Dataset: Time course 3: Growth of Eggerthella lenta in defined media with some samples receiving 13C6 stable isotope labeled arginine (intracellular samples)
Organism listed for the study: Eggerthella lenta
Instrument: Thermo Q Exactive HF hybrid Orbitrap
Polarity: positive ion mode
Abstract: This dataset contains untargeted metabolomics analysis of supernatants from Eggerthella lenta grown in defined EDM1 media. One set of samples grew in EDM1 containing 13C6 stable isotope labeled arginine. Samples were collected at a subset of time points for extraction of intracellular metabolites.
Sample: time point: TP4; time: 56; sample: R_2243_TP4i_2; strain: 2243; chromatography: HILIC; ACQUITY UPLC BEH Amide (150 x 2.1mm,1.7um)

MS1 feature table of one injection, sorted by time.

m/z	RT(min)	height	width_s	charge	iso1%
229.200	11.82	6.0e4	19	-	-
196.162	11.85	2.4e5	21	-	-
214.204	11.85	5.6e4	10	-	-
518.319	11.85	4.9e4	12	-	-
403.234	11.85	4.2e4	20	-	-
74.060	11.86	3.2e5	5	-	-
70.065	11.86	2.2e5	12	-	-
84.960	11.86	2.2e5	3	-	-
214.126	11.86	9.1e4	24	-	-
214.048	11.86	8.1e4	4	-	-
195.124	11.87	5.2e4	13	-	-
198.177	11.88	2.4e5	6	-	-
214.060	11.88	1.2e5	10	-	-
121.966	11.89	1.2e5	20	-	-
196.153	11.89	7.7e4	17	-	-
105.954	11.89	7.4e4	5	-	-
213.967	11.89	4.7e4	8	-	-
151.087	11.89	3.9e4	8	-	-
198.196	11.90	7.1e4	3	-	-
90.055	11.92	6.0e5	10	-	-
60.045	11.92	5.3e5	6	-	-
74.060	11.92	3.0e5	6	-	-
195.123	11.93	5.4e4	21	-	-
119.070	11.94	1.6e5	3	-	-
119.086	11.94	6.8e4	5	-	-
61.040	11.95	3.6e5	6	-	-
214.050	11.95	5.8e4	8	-	-
78.042	11.96	5.8e4	4	-	-
214.112	11.97	2.8e5	10	-	-
215.074	11.97	3.9e4	8	-	-
214.978	11.98	9.7e4	14	-	-
214.133	11.98	6.1e4	3	-	-
